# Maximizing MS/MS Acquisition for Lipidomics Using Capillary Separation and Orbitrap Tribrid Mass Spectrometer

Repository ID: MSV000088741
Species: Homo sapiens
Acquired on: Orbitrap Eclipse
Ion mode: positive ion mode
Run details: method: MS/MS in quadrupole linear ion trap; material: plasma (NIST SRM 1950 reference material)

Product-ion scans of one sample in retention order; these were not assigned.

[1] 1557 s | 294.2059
    221.024=100%
    161.027=37%
    203.164=33%
    56.956=27%
    165.109=21%
    157.068=17%
    124.008=11%
    175.077=9%
    164.058=8%
    123.038=8%
    101.036=8%
    58.964=7%
    148.899=6%
    179.140=6%
    150.095=5%
    206.102=4%

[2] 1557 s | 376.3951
    147.125=100%
    135.032=95%
    161.034=87%
    109.103=74%
    215.205=62%
    149.095=61%
    95.018=61%
    341.264=57%
    81.003=55%
    123.046=41%
    201.092=41%
    175.123=39%
    203.234=39%
    229.207=33%
    107.083=33%
    243.230=29%
    71.043=28%
    280.337=28%
    133.042=27%
    163.110=26%
    266.195=25%
    294.234=25%
    145.036=25%
    56.994=24%
    105.090=22%
    358.112=21%
    171.173=21%
    159.051=20%

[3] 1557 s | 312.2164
    240.028=100%
    222.088=79%
    56.963=77%
    249.200=40%
    221.064=38%
    267.136=30%
    226.157=27%
    224.988=27%
    239.014=23%
    149.089=20%
    121.120=20%
    72.980=17%
    71.059=16%
    83.056=16%
    90.964=14%
    165.011=12%
    147.052=10%
    58.075=10%
    109.047=10%
    123.004=10%
    74.035=9%
    101.006=9%
    110.938=8%
    161.062=8%
    92.100=8%
    153.107=8%
    59.960=8%
    230.993=7%

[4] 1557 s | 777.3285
    594.558=100%
    718.584=73%
    146.977=55%
    184.071=54%
    636.606=48%
    572.513=35%
    593.535=24%
    86.078=20%
    390.256=19%
    511.962=17%
    286.268=16%
    389.331=14%
    300.260=13%
    207.934=13%
    184.952=12%
    543.877=11%
    97.036=10%
    148.041=9%
    83.075=9%
    571.620=8%
    717.050=8%
    111.151=8%
    717.603=7%
    606.968=7%
    68.996=7%
    572.911=7%
    469.815=7%
    385.736=6%

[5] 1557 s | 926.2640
    354.997=100%
    298.965=39%
    358.902=29%
    285.011=20%
    675.442=18%
    515.999=17%
    184.032=16%
    324.919=16%
    264.280=15%
    86.101=15%
    506.347=13%
    450.279=13%
    586.726=12%
    297.032=11%
    300.900=11%
    359.269=10%
    252.993=9%
    461.469=9%
    371.455=9%
    371.858=9%
    343.307=9%
    790.077=9%
    206.023=8%
    222.848=8%
    299.317=7%
    411.408=7%
    252.132=7%
    506.045=6%

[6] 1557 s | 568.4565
    368.344=100%
    184.021=43%
    123.106=22%
    311.332=19%
    104.106=12%
    109.067=6%
    83.087=6%
    533.546=5%
    71.058=5%
    284.118=5%
    550.282=5%
    270.229=4%
    111.028=4%
    81.066=4%

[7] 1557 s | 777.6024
    184.094=100%
    595.587=21%
    146.965=11%
    719.547=9%
    86.016=7%

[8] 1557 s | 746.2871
    184.048=100%
    624.602=60%
    385.314=52%
    185.077=31%
    287.263=28%
    288.243=24%
    147.008=21%
    364.276=20%
    186.072=14%
    286.318=9%
    602.557=5%
    266.219=5%
    80.995=4%

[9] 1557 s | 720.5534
    184.030=100%
    597.493=79%
    146.931=43%
    575.577=29%
    185.045=25%
    186.027=11%
    95.048=5%

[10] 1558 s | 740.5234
    184.052=100%
    599.586=28%
    185.030=28%
    313.286=11%
    186.141=11%
    681.548=7%
    86.116=4%
    300.313=4%

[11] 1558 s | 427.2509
    203.064=100%
    185.115=28%
    139.138=23%
    121.125=10%
    56.996=8%
    229.007=4%

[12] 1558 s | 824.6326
    184.137=100%
    185.081=20%
    186.079=11%
    86.105=6%

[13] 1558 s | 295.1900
    225.077=100%
    73.054=21%
    90.945=20%
    226.978=15%
    56.968=7%

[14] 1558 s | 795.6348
    184.009=100%
    185.019=30%
    186.060=16%

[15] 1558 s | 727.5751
    184.113=100%
    544.624=47%
    668.465=20%
    364.288=16%
    668.831=15%
    362.216=13%
    586.630=11%
    363.250=9%
    544.286=7%
    267.332=6%
    366.278=6%
    109.126=5%
    95.113=5%
    365.298=5%
    361.214=5%
    543.426=4%
    135.124=4%
    81.097=4%
    147.044=4%
    129.144=4%
    70.991=4%
    131.026=4%

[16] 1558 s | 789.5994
    184.043=100%
    185.026=41%
    730.464=38%
    186.055=29%
    312.308=20%
    606.566=20%
    86.074=14%
    146.966=13%
    187.001=12%
    772.344=6%
    87.123=5%
    268.225=5%
    730.822=5%
    83.060=4%

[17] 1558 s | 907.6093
    630.606=100%
    305.987=62%
    907.620=36%
    629.538=24%
    184.011=17%
    430.275=13%
    638.477=12%
    307.880=12%
    117.091=11%
    347.296=10%
    103.987=9%
    889.359=8%
    246.177=8%
    264.088=8%
    429.151=8%
    786.447=8%
    523.953=7%
    85.070=7%
    708.518=7%
    86.051=7%
    602.504=7%
    226.039=6%
    548.347=6%
    527.110=6%
    80.997=5%
    665.491=5%
    306.831=5%
    137.104=5%

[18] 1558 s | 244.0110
    83.010=100%
    54.968=79%
    73.059=26%
    159.969=20%
    215.968=11%
    226.145=8%
    188.012=6%
    140.898=5%
    131.968=5%
    129.951=5%

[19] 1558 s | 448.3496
    148.941=100%
    362.021=71%
    149.873=34%
    171.119=25%
    123.044=20%
    223.939=20%
    360.889=19%
    73.077=18%
    99.003=17%
    199.171=16%
    91.014=15%
    359.980=15%
    406.695=14%
    430.391=13%
    361.260=12%
    360.348=12%
    406.318=12%
    167.016=10%
    69.062=10%
    72.069=9%
    150.893=9%
    227.071=9%
    93.084=8%
    57.935=8%
    199.911=7%
    160.017=7%
    405.150=7%
    88.946=7%

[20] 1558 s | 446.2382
    99.029=100%
    360.005=82%
    359.103=27%
    91.062=22%
    73.035=17%
    148.993=17%
    203.107=14%
    204.141=11%
    166.957=10%
    342.149=9%
    205.067=9%
    326.007=7%
    71.025=7%
    357.264=7%
    91.957=6%
    225.060=6%
    168.203=6%
    223.158=6%
    185.196=5%
    74.039=5%
    240.041=5%
    208.821=5%
    325.202=4%
    81.107=4%

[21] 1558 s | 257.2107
    57.010=100%
    95.120=36%
    71.014=36%
    201.196=31%
    109.082=25%
    183.160=22%
    68.989=21%
    83.104=20%
    84.997=19%
    121.062=18%
    133.019=17%
    99.065=16%
    142.093=15%
    108.052=15%
    81.027=14%
    161.189=13%
    185.145=12%
    54.987=12%
    90.937=11%
    141.031=11%
    211.232=11%
    175.075=11%
    135.988=10%
    107.057=10%
    239.164=10%
    66.950=9%
    105.060=9%
    146.981=9%

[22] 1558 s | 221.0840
    149.010=100%
    91.067=21%
    73.068=20%
    93.117=9%
    209.009=8%
    74.989=8%
    177.107=8%
    56.960=6%

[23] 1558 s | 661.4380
    549.390=100%
    493.298=99%
    605.437=68%
    437.255=16%
    184.023=8%
    95.086=6%
    520.599=5%
    549.045=5%

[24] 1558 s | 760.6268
    184.100=100%
    185.052=25%
    186.029=11%
    86.099=4%

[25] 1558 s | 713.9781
    572.599=100%
    424.831=36%
    509.006=35%
    481.833=34%
    382.697=33%
    439.761=26%
    541.031=21%
    589.863=20%
    570.651=19%
    603.925=19%
    577.088=18%
    604.239=16%
    512.753=16%
    354.735=16%
    571.542=12%
    467.069=12%
    562.822=11%
    513.081=10%
    576.645=10%
    397.762=10%
    493.944=9%
    398.449=8%
    540.520=8%
    398.914=8%
    513.752=8%
    356.080=8%
    561.945=7%
    524.234=6%

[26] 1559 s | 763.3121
    286.272=100%
    184.075=35%
    746.276=24%
    185.081=12%
    186.062=11%

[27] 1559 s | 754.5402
    183.977=100%
    184.984=60%
    613.614=5%

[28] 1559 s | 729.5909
    184.137=100%
    428.270=22%
    427.283=15%
    589.538=13%
    185.071=7%

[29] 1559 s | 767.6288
    184.110=100%
    708.562=14%
    185.018=14%
    562.596=5%

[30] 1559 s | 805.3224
    184.057=100%
    622.588=100%
    746.482=36%
    146.881=18%
    621.502=16%
    86.035=14%
    185.034=13%
    600.562=11%
    745.421=5%

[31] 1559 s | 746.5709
    184.053=100%
    385.309=36%
    185.065=36%
    186.093=25%
    624.520=19%
    364.317=12%
    287.236=8%
    288.269=8%
    146.958=7%
    187.054=6%
    86.092=6%

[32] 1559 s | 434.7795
    98.979=100%
    202.149=35%
    212.933=22%
    102.009=20%
    284.740=19%
    210.878=16%
    123.146=15%
    334.947=11%
    184.168=10%
    384.788=9%
    208.944=7%
    285.159=6%
    211.210=6%
    353.875=5%
    74.881=5%
    166.088=5%
    171.035=4%
    301.966=4%

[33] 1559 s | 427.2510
    203.097=100%
    204.114=65%
    139.146=27%
    185.100=19%
    140.087=15%
    71.051=15%
    186.124=13%
    229.991=10%
    229.039=10%
    298.047=8%
    122.110=6%
    281.978=6%
    72.074=4%
    280.156=4%
    230.969=4%

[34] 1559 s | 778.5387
    184.064=100%
    595.509=30%
    637.542=12%
    146.878=12%
    86.081=12%
    573.569=8%
    719.744=8%
    719.414=6%
    388.397=6%
    141.993=5%
    594.590=4%
    83.060=4%

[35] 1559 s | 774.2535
    184.084=100%
    185.096=27%
    385.230=17%
    186.059=12%
    390.315=5%
    86.102=4%
    591.520=4%

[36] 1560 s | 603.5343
    95.005=100%
    81.041=91%
    67.062=68%
    97.046=63%
    123.095=57%
    109.125=56%
    83.111=53%
    111.120=49%
    71.015=44%
    69.027=43%
    93.084=28%
    586.563=27%
    107.138=22%
    81.975=21%
    133.108=20%
    174.997=19%
    264.219=19%
    110.060=18%
    265.328=17%
    149.071=16%
    297.069=15%
    70.033=15%
    255.206=13%
    266.216=13%
    468.260=12%
    456.800=12%
    177.114=12%
    190.055=11%

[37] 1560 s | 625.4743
    239.116=100%
    569.434=77%
    225.021=73%
    221.145=68%
    339.278=54%
    240.119=52%
    295.078=42%
    95.081=41%
    298.955=38%
    226.027=33%
    295.990=33%
    370.146=31%
    222.033=31%
    513.366=30%
    149.041=28%
    300.032=25%
    81.066=22%
    341.280=22%
    93.090=21%
    83.078=21%
    97.097=20%
    105.080=20%
    71.037=20%
    109.091=19%
    90.954=19%
    69.030=17%
    67.016=17%
    131.133=16%

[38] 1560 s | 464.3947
    360.989=100%
    431.059=38%
    405.358=30%
    86.053=21%
    342.989=19%
    149.061=16%
    198.989=16%
    171.139=15%
    310.191=13%
    360.205=13%
    292.303=12%
    359.890=10%
    359.076=10%
    74.001=10%
    56.935=9%
    358.727=9%
    429.221=9%
    71.088=9%
    90.962=8%
    222.878=8%
    167.034=8%
    447.244=8%
    73.000=8%
    341.052=7%
    431.454=6%
    151.045=6%
    225.008=5%
    202.065=5%

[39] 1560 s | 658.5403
    361.294=100%
    337.239=63%
    338.145=56%
    575.772=48%
    535.796=45%
    132.989=44%
    285.188=39%
    184.019=38%
    135.982=36%
    300.159=36%
    336.155=34%
    451.735=32%
    149.047=32%
    362.248=27%
    623.618=26%
    316.279=24%
    88.959=24%
    399.788=23%
    93.023=23%
    466.082=22%
    368.440=22%
    142.956=22%
    107.033=22%
    511.714=22%
    123.109=21%
    452.139=21%
    207.200=21%
    81.034=21%

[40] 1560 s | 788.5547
    184.116=100%
    730.623=42%
    312.322=38%
    185.063=24%
    186.027=22%
    606.580=22%
    146.969=17%
    86.092=13%
    186.993=7%
    772.120=5%
    311.299=5%
    95.006=4%
    729.382=4%
    267.325=4%

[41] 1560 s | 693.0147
    550.916=100%
    508.997=93%
    523.816=41%
    425.068=28%
    183.890=24%
    383.679=23%
    439.707=22%
    582.976=22%
    466.757=19%
    633.061=17%
    316.299=16%
    382.714=16%
    355.753=15%
    587.302=14%
    329.123=13%
    510.090=12%
    285.181=12%
    425.837=11%
    211.239=11%
    482.799=11%
    550.415=11%
    396.999=11%
    480.096=10%
    395.668=10%
    354.985=10%
    438.926=8%
    508.560=8%
    496.036=7%

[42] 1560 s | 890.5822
    630.618=100%
    184.068=49%
    342.394=39%
    341.267=26%
    629.603=23%
    396.308=13%
    305.921=11%
    109.031=11%
    252.277=11%
    146.995=10%
    117.114=9%
    83.081=7%
    85.096=7%
    537.752=7%
    671.690=7%
    107.034=7%
    271.094=7%
    585.202=7%
    342.074=7%
    622.512=6%
    766.269=6%
    220.937=6%
    488.749=6%
    314.303=6%
    102.118=5%
    649.564=5%
    395.129=5%
    710.300=5%

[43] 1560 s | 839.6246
    184.086=100%
    185.082=30%
    186.039=24%
    86.086=6%

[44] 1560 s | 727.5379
    184.100=100%
    362.305=79%
    363.331=64%
    364.267=46%
    366.269=38%
    668.574=30%
    365.320=29%
    81.004=25%
    361.216=23%
    267.306=18%
    544.476=17%
    204.241=16%
    95.070=15%
    119.107=15%
    586.426=14%
    121.139=14%
    91.068=12%
    131.108=12%
    280.255=11%
    67.027=11%
    266.237=11%
    146.985=11%
    107.132=11%
    120.149=10%
    82.087=10%
    96.026=10%
    129.021=9%
    86.083=9%

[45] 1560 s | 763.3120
    705.581=100%
    184.117=61%
    287.304=43%
    623.580=43%
    146.890=40%
    286.295=31%
    581.550=21%
    747.273=17%
    279.337=15%
    186.114=14%
    559.586=11%
    386.344=9%
    95.103=8%
    185.035=8%
    69.099=6%
    387.272=5%
    93.050=5%
    83.089=4%
    79.109=4%

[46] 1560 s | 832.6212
    183.976=100%
    649.574=73%
    773.549=25%
    147.048=20%
    86.058=16%
    627.581=12%

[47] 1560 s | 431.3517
    431.349=100%
    167.063=71%
    360.824=30%
    165.008=25%
    166.118=18%
    361.268=15%
    151.069=15%
    70.994=15%
    221.078=14%
    97.086=14%
    193.099=12%
    217.166=12%
    95.001=12%
    207.182=11%
    149.107=11%
    375.208=10%
    205.197=9%
    133.113=9%
    73.004=8%
    57.041=8%
    403.336=8%
    179.208=8%
    189.179=7%
    69.069=7%
    123.100=7%
    83.097=7%
    163.094=7%
    235.127=7%

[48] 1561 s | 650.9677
    551.044=100%
    466.814=44%
    382.884=39%
    508.880=39%
    424.956=34%
    523.985=30%
    582.960=19%
    439.765=19%
    481.814=14%
    354.718=14%
    603.082=9%
    590.795=9%
    397.875=9%
    440.510=8%
    555.929=8%
    267.214=8%
    463.026=7%
    428.811=7%
    419.145=7%
    443.138=7%
    379.330=6%
    440.133=6%
    424.470=6%
    442.665=6%
    501.442=5%
    394.440=5%
    396.934=5%
    358.049=5%

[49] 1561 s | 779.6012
    184.032=100%
    720.553=17%
    596.313=12%
    596.618=11%
    185.138=10%
    146.935=9%
    574.444=6%
    638.478=5%

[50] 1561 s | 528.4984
    184.135=100%
    104.046=61%
    86.027=43%
    469.321=22%
    84.996=20%
    181.009=18%
    510.443=18%
    70.962=17%
    369.173=16%
    109.112=8%
    125.021=8%
    80.987=6%
    313.227=6%
    388.180=6%
    493.318=6%
    147.059=6%
    262.245=5%
    151.082=5%
    100.927=5%
    93.056=5%
    183.061=5%
    137.073=5%
    128.958=5%
    498.945=4%
    177.179=4%
    97.082=4%
    122.911=4%
    476.247=4%

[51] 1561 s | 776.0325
    184.060=100%
    514.003=19%
    608.876=19%
    372.761=15%
    719.660=14%
    612.089=13%
    429.697=13%
    595.336=13%
    428.944=12%
    592.436=12%
    470.840=12%
    545.944=10%
    443.720=10%
    444.723=10%
    594.735=10%
    541.251=10%
    223.031=10%
    427.108=9%
    580.976=9%
    358.133=9%
    568.110=9%
    544.993=8%
    555.723=8%
    143.023=8%
    399.740=8%
    337.285=8%
    539.281=8%
    95.970=7%
